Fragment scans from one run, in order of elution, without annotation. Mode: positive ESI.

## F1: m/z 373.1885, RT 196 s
mass 107.0836 ab 12
mass 109.0320 ab 14
mass 117.0029 ab 14
mass 127.0406 ab 30
mass 157.0996 ab 11
mass 169.0469 ab 22
mass 174.9903 ab 13
mass 211.0968 ab 100
mass 294.9564 ab 27
mass 295.1538 ab 35

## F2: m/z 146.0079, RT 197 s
mass 86.9939 ab 52
mass 90.9478 ab 49
mass 95.0085 ab 100
mass 95.9978 ab 27
mass 98.9692 ab 25
mass 104.0136 ab 44
mass 108.9587 ab 35
mass 116.9093 ab 18
mass 118.9093 ab 52
mass 134.9243 ab 98

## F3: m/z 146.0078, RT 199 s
mass 72.9369 ab 49
mass 86.0049 ab 43
mass 86.9927 ab 54
mass 90.9482 ab 100
mass 95.0096 ab 44
mass 95.9954 ab 34
mass 104.0135 ab 38
mass 116.9140 ab 48
mass 117.9133 ab 37
mass 134.9195 ab 34

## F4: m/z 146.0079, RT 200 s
mass 70.9432 ab 28
mass 83.9588 ab 33
mass 87.9855 ab 30
mass 88.9742 ab 27
mass 90.9484 ab 62
mass 95.0107 ab 79
mass 95.9988 ab 43
mass 104.0163 ab 100
mass 116.9086 ab 30
mass 134.9216 ab 48

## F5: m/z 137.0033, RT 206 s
mass 72.9909 ab 6
mass 77.9897 ab 17
mass 86.0046 ab 47
mass 86.9936 ab 76
mass 87.9265 ab 7
mass 95.0083 ab 100
mass 95.9987 ab 86
mass 97.0031 ab 9
mass 104.0145 ab 42
mass 116.0059 ab 20

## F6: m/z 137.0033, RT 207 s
mass 77.9834 ab 15
mass 86.0039 ab 39
mass 86.9941 ab 76
mass 87.9924 ab 8
mass 95.0089 ab 100
mass 95.9990 ab 45
mass 96.9991 ab 14
mass 104.0138 ab 46
mass 116.0057 ab 24
mass 125.0104 ab 8

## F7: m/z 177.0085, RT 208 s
mass 86.0033 ab 40
mass 86.9962 ab 15
mass 95.0086 ab 100
mass 96.0073 ab 45
mass 104.0141 ab 60
mass 105.0135 ab 14
mass 116.0060 ab 24
mass 117.0033 ab 18
mass 117.9997 ab 14
mass 125.0098 ab 15

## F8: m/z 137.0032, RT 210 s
mass 77.9860 ab 10
mass 86.0033 ab 16
mass 86.9925 ab 50
mass 87.9900 ab 8
mass 95.0088 ab 100
mass 95.9988 ab 60
mass 104.0146 ab 62
mass 116.0035 ab 12
mass 116.9940 ab 7
mass 120.9636 ab 5

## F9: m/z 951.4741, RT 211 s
mass 125.0947 ab 6
mass 127.0747 ab 9
mass 135.0439 ab 64
mass 161.1305 ab 5
mass 235.1703 ab 5
mass 405.2278 ab 42
mass 406.2318 ab 10
mass 427.2114 ab 19
mass 487.2326 ab 100
mass 488.2349 ab 20

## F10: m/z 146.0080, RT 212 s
mass 86.9906 ab 29
mass 90.9472 ab 76
mass 95.0093 ab 100
mass 104.0151 ab 29
mass 108.9602 ab 25
mass 116.9041 ab 29
mass 119.9348 ab 24
mass 124.9880 ab 17
mass 134.9178 ab 29
mass 136.9155 ab 24

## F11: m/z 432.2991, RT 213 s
mass 107.0851 ab 14
mass 119.0852 ab 35
mass 121.1025 ab 6
mass 125.0976 ab 7
mass 127.0746 ab 8
mass 135.0813 ab 12
mass 217.1593 ab 5
mass 235.1693 ab 8
mass 355.2497 ab 100
mass 356.2520 ab 22

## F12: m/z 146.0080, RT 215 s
mass 77.9865 ab 49
mass 86.0065 ab 41
mass 86.9911 ab 64
mass 95.0087 ab 100
mass 95.9987 ab 75
mass 104.0126 ab 42
mass 108.9572 ab 43
mass 116.0564 ab 35
mass 116.9085 ab 42
mass 134.9191 ab 66

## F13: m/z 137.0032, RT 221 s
mass 77.9874 ab 25
mass 86.0028 ab 31
mass 86.9942 ab 41
mass 87.9994 ab 12
mass 95.0094 ab 100
mass 95.9977 ab 69
mass 97.0023 ab 8
mass 99.0028 ab 7
mass 104.0137 ab 52
mass 116.0058 ab 23

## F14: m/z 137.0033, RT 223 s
mass 74.0058 ab 7
mass 77.9872 ab 45
mass 86.0013 ab 35
mass 86.9936 ab 50
mass 95.0085 ab 100
mass 95.9989 ab 84
mass 97.0072 ab 7
mass 104.0118 ab 26
mass 109.9860 ab 7
mass 116.0049 ab 18

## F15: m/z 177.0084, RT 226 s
mass 86.0029 ab 25
mass 86.9945 ab 15
mass 95.0089 ab 100
mass 96.0068 ab 32
mass 104.0135 ab 38
mass 105.0133 ab 20
mass 116.0062 ab 25
mass 117.0037 ab 22
mass 117.9999 ab 15
mass 147.0040 ab 9

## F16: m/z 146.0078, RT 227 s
mass 72.9385 ab 21
mass 86.0020 ab 40
mass 86.9899 ab 17
mass 90.9470 ab 51
mass 92.9473 ab 20
mass 95.0088 ab 81
mass 95.9983 ab 100
mass 104.0165 ab 31
mass 108.9593 ab 25
mass 116.9109 ab 42

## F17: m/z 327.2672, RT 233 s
mass 95.0855 ab 21
mass 110.0574 ab 24
mass 128.0714 ab 40
mass 155.8945 ab 15
mass 170.9196 ab 17
mass 188.9247 ab 30
mass 200.1988 ab 19
mass 240.2334 ab 100
mass 248.9312 ab 37
mass 327.2678 ab 16

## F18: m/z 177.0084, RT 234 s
mass 86.0023 ab 29
mass 86.9952 ab 15
mass 95.0090 ab 100
mass 96.0060 ab 28
mass 97.0038 ab 13
mass 104.0132 ab 37
mass 105.0125 ab 12
mass 116.0056 ab 20
mass 117.0013 ab 11
mass 146.0082 ab 10

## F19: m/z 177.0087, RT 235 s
mass 86.0032 ab 31
mass 86.9951 ab 19
mass 87.9951 ab 9
mass 95.0086 ab 100
mass 96.0074 ab 37
mass 97.0042 ab 10
mass 104.0139 ab 56
mass 105.0127 ab 18
mass 116.0060 ab 21
mass 117.0029 ab 15

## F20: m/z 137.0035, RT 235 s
mass 77.9865 ab 13
mass 86.0018 ab 23
mass 86.9918 ab 49
mass 95.0080 ab 100
mass 95.9709 ab 6
mass 95.9980 ab 35
mass 97.0040 ab 14
mass 104.0141 ab 61
mass 116.0064 ab 15
mass 125.0098 ab 9

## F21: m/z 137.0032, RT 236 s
mass 76.9987 ab 13
mass 86.0048 ab 25
mass 86.0828 ab 8
mass 86.9926 ab 66
mass 95.0087 ab 100
mass 95.9979 ab 49
mass 96.9999 ab 9
mass 98.9617 ab 9
mass 104.0133 ab 53
mass 116.0059 ab 9

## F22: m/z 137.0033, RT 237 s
mass 77.9870 ab 30
mass 86.0033 ab 14
mass 86.9924 ab 51
mass 90.9474 ab 7
mass 95.0092 ab 100
mass 95.9980 ab 57
mass 97.9947 ab 6
mass 104.0139 ab 38
mass 116.0043 ab 24
mass 125.0109 ab 6

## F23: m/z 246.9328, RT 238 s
mass 90.8974 ab 13
mass 143.0112 ab 46
mass 153.8947 ab 48
mass 159.0068 ab 46
mass 168.9166 ab 57
mass 168.9912 ab 16
mass 171.9047 ab 82
mass 186.9288 ab 100
mass 187.0008 ab 30
mass 189.9153 ab 17

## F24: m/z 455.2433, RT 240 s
mass 193.1199 ab 1
mass 305.1731 ab 22
mass 306.1761 ab 4
mass 423.2130 ab 1
mass 455.2423 ab 100

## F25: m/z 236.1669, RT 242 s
mass 78.0330 ab 8
mass 80.0508 ab 12
mass 96.0499 ab 10
mass 124.0395 ab 100
mass 125.0440 ab 5

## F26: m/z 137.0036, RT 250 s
mass 78.9739 ab 9
mass 79.0205 ab 7
mass 86.0049 ab 49
mass 86.9930 ab 68
mass 87.9977 ab 18
mass 95.0095 ab 100
mass 95.9983 ab 52
mass 97.0043 ab 9
mass 104.0142 ab 36
mass 116.0075 ab 10

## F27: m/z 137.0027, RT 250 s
mass 72.9422 ab 14
mass 77.9876 ab 21
mass 86.0028 ab 35
mass 86.9939 ab 100
mass 95.0078 ab 69
mass 95.9984 ab 77
mass 104.0141 ab 71
mass 105.0115 ab 25
mass 108.0173 ab 12
mass 116.0049 ab 10

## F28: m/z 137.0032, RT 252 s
mass 77.9883 ab 27
mass 86.0057 ab 34
mass 86.9935 ab 48
mass 87.9296 ab 23
mass 95.0081 ab 100
mass 95.9984 ab 65
mass 97.0077 ab 29
mass 104.0126 ab 78
mass 116.0049 ab 17
mass 125.0095 ab 27

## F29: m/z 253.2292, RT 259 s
mass 71.0606 ab 15
mass 103.0944 ab 13
mass 114.9068 ab 15
mass 137.9352 ab 14
mass 139.9220 ab 11
mass 140.0640 ab 11
mass 153.0671 ab 13
mass 170.9209 ab 15
mass 188.9331 ab 26
mass 253.2302 ab 100

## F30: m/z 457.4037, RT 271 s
mass 116.0710 ab 8
mass 128.0732 ab 14
mass 146.0806 ab 9
mass 226.2155 ab 5
mass 240.1996 ab 8
mass 240.2333 ab 100
mass 241.2367 ab 11
mass 345.2729 ab 5
mass 457.4007 ab 59

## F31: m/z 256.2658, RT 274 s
mass 72.0439 ab 7
mass 119.9578 ab 7
mass 139.9902 ab 6
mass 141.9740 ab 5
mass 144.1384 ab 5
mass 152.9759 ab 4
mass 154.9349 ab 11
mass 178.9473 ab 14
mass 201.0971 ab 5
mass 256.2638 ab 100

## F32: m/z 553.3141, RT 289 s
mass 225.0430 ab 13
mass 251.0470 ab 100
mass 252.0534 ab 12
mass 299.0574 ab 8
mass 307.1104 ab 48
mass 363.1739 ab 75
mass 364.1776 ab 13
mass 419.2362 ab 49
mass 420.2406 ab 9
mass 475.3026 ab 23

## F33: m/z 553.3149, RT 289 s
mass 225.0435 ab 9
mass 251.0474 ab 99
mass 252.0543 ab 9
mass 307.1093 ab 55
mass 308.1101 ab 9
mass 363.1753 ab 100
mass 364.1751 ab 20
mass 419.2345 ab 52
mass 420.2383 ab 11
mass 475.2981 ab 30

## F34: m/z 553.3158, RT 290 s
mass 79.0214 ab 13
mass 225.0417 ab 14
mass 251.0497 ab 100
mass 252.0501 ab 11
mass 307.1120 ab 61
mass 363.1735 ab 86
mass 364.1768 ab 18
mass 419.2359 ab 57
mass 420.2405 ab 11
mass 475.2961 ab 26

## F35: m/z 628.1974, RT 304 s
mass 73.0462 ab 22
mass 91.0565 ab 34
mass 167.0551 ab 21
mass 223.0639 ab 50
mass 225.0441 ab 100
mass 285.0100 ab 58
mass 299.0619 ab 85
mass 355.0712 ab 80
mass 356.0721 ab 23
mass 371.1030 ab 57

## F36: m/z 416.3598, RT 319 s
mass 79.0204 ab 100
mass 83.0838 ab 6
mass 107.0867 ab 5
mass 170.1512 ab 5
mass 198.1859 ab 5
mass 212.1983 ab 6
mass 303.3074 ab 8
mass 321.3163 ab 14
mass 338.3427 ab 59
mass 339.3467 ab 9

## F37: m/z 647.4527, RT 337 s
mass 101.0639 ab 1
mass 158.9630 ab 1
mass 405.1693 ab 1
mass 423.1981 ab 2
mass 517.3189 ab 3
mass 518.3218 ab 1
mass 535.3266 ab 12
mass 536.3223 ab 4
mass 587.4052 ab 1
mass 647.4526 ab 100

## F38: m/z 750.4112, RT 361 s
mass 387.2093 ab 5
mass 693.3508 ab 19
mass 694.3604 ab 6
mass 709.3824 ab 100
mass 710.3879 ab 40
mass 711.3848 ab 28
mass 712.3766 ab 5

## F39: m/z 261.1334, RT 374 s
mass 105.0690 ab 6
mass 124.9306 ab 5
mass 152.9532 ab 8
mass 154.9409 ab 5
mass 156.9632 ab 6
mass 170.9950 ab 34
mass 189.0053 ab 8
mass 194.0146 ab 8
mass 233.8961 ab 5
mass 261.1328 ab 100

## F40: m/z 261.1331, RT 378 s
mass 121.0650 ab 6
mass 122.9208 ab 7
mass 133.0710 ab 5
mass 145.0635 ab 5
mass 154.9464 ab 9
mass 162.9810 ab 5
mass 163.0623 ab 6
mass 170.9966 ab 11
mass 228.8909 ab 9
mass 261.1315 ab 100

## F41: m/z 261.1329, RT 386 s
mass 74.9375 ab 6
mass 90.9671 ab 5
mass 130.0645 ab 7
mass 154.9685 ab 7
mass 156.9605 ab 10
mass 157.0974 ab 5
mass 161.1004 ab 11
mass 170.9969 ab 7
mass 220.2469 ab 6
mass 261.1330 ab 100

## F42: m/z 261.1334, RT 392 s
mass 96.0488 ab 7
mass 105.0699 ab 6
mass 116.9708 ab 12
mass 133.0514 ab 5
mass 154.9479 ab 13
mass 156.9617 ab 15
mass 170.9954 ab 18
mass 175.9996 ab 7
mass 200.9523 ab 7
mass 261.1312 ab 100

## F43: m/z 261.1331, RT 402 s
mass 92.9494 ab 6
mass 107.0568 ab 5
mass 154.9497 ab 12
mass 161.1021 ab 7
mass 164.8660 ab 5
mass 170.9993 ab 6
mass 172.9606 ab 5
mass 173.0932 ab 5
mass 189.0073 ab 6
mass 261.1314 ab 100

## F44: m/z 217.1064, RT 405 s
mass 80.9411 ab 9
mass 92.9034 ab 10
mass 110.9117 ab 9
mass 120.9873 ab 11
mass 131.0850 ab 14
mass 171.9643 ab 12
mass 181.9683 ab 5
mass 217.1056 ab 100

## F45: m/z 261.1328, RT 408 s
mass 124.0874 ab 6
mass 130.9354 ab 6
mass 133.9730 ab 6
mass 138.9584 ab 9
mass 139.9189 ab 5
mass 146.0783 ab 13
mass 152.9859 ab 11
mass 170.9960 ab 9
mass 189.0039 ab 20
mass 261.1320 ab 100

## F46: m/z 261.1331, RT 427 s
mass 74.9361 ab 11
mass 80.9485 ab 5
mass 131.0425 ab 6
mass 152.9840 ab 8
mass 170.9917 ab 12
mass 176.0018 ab 8
mass 180.9409 ab 5
mass 189.0050 ab 4
mass 246.1205 ab 5
mass 261.1315 ab 100

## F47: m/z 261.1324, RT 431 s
mass 91.0534 ab 7
mass 92.9496 ab 7
mass 93.0718 ab 7
mass 128.0630 ab 11
mass 152.9844 ab 7
mass 166.9470 ab 6
mass 170.9946 ab 10
mass 194.0107 ab 11
mass 217.0237 ab 6
mass 261.1305 ab 100

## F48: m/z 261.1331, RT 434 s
mass 107.0512 ab 9
mass 128.0635 ab 9
mass 132.0584 ab 8
mass 154.9503 ab 7
mass 170.9969 ab 12
mass 194.0117 ab 15
mass 196.9580 ab 8
mass 210.8854 ab 8
mass 233.8980 ab 7
mass 261.1313 ab 100

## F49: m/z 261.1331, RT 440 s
mass 93.0317 ab 4
mass 107.9646 ab 5
mass 145.0678 ab 7
mass 146.0582 ab 4
mass 154.9468 ab 6
mass 164.0973 ab 6
mass 170.9773 ab 7
mass 175.0018 ab 5
mass 211.9229 ab 4
mass 261.1316 ab 100

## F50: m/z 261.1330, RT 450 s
mass 107.0415 ab 6
mass 131.0861 ab 4
mass 133.1040 ab 3
mass 154.9492 ab 4
mass 170.9961 ab 12
mass 175.1117 ab 3
mass 189.0068 ab 11
mass 194.0122 ab 5
mass 229.1224 ab 4
mass 261.1325 ab 100

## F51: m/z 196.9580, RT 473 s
mass 90.9484 ab 13
mass 108.9582 ab 19
mass 134.9574 ab 100
mass 139.9210 ab 24
mass 140.9518 ab 15
mass 150.9530 ab 19
mass 162.0016 ab 14
mass 168.9662 ab 16
mass 172.9740 ab 13
mass 173.9882 ab 14

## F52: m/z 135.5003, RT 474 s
mass 72.9348 ab 37
mass 77.9912 ab 28
mass 86.0048 ab 74
mass 86.9922 ab 93
mass 90.9477 ab 95
mass 94.9884 ab 16
mass 95.0099 ab 100
mass 95.9986 ab 65
mass 104.0136 ab 42
mass 117.9745 ab 19

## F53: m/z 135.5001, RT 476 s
mass 72.9355 ab 40
mass 77.9872 ab 20
mass 86.0035 ab 57
mass 86.9923 ab 58
mass 90.9355 ab 21
mass 90.9485 ab 40
mass 95.0099 ab 96
mass 95.9974 ab 100
mass 104.0132 ab 55
mass 108.9593 ab 59

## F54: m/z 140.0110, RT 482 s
mass 76.9628 ab 9
mass 78.9969 ab 43
mass 80.9943 ab 24
mass 90.9867 ab 13
mass 97.0059 ab 100
mass 99.0027 ab 63
mass 110.0106 ab 18
mass 123.9764 ab 10
mass 124.9641 ab 45
mass 125.0002 ab 13

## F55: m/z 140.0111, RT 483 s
mass 78.9968 ab 38
mass 80.9910 ab 17
mass 88.9920 ab 10
mass 97.0066 ab 100
mass 99.0031 ab 48
mass 101.9923 ab 17
mass 119.0184 ab 10
mass 122.9768 ab 11
mass 124.9641 ab 25
mass 125.9709 ab 21

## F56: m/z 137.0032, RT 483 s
mass 77.9875 ab 30
mass 86.0036 ab 22
mass 86.9923 ab 59
mass 87.9298 ab 5
mass 87.9968 ab 4
mass 95.0086 ab 100
mass 95.9976 ab 56
mass 104.0133 ab 48
mass 116.0063 ab 32
mass 125.0133 ab 10

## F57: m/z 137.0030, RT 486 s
mass 77.9876 ab 27
mass 86.0033 ab 32
mass 86.9928 ab 100
mass 87.9987 ab 10
mass 95.0084 ab 100
mass 95.9976 ab 99
mass 104.0146 ab 51
mass 116.0072 ab 21
mass 118.9925 ab 6
mass 125.0119 ab 6

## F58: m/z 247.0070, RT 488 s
mass 125.0017 ab 35
mass 140.9954 ab 19
mass 143.0123 ab 59
mass 143.9843 ab 42
mass 159.0069 ab 100
mass 168.9921 ab 39
mass 171.9055 ab 27
mass 186.9289 ab 50
mass 187.0025 ab 66
mass 189.9153 ab 17

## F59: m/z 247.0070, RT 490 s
mass 125.0016 ab 13
mass 140.9969 ab 21
mass 143.0123 ab 36
mass 143.9825 ab 32
mass 153.8931 ab 15
mass 159.0068 ab 100
mass 168.9912 ab 36
mass 171.9032 ab 24
mass 186.9285 ab 34
mass 187.0023 ab 61

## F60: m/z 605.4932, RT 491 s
mass 137.9238 ab 14
mass 152.9485 ab 55
mass 155.9338 ab 12
mass 170.9577 ab 100
mass 188.9694 ab 15
mass 545.4895 ab 87
mass 545.9841 ab 18
mass 546.4911 ab 13
mass 565.9666 ab 10
mass 575.4894 ab 12

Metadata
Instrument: Maxis II HD Bruker q-TOF
Study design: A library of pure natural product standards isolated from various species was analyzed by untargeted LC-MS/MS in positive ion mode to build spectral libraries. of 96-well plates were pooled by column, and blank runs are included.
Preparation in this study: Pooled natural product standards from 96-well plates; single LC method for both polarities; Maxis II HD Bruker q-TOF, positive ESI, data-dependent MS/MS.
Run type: standard
Dataset: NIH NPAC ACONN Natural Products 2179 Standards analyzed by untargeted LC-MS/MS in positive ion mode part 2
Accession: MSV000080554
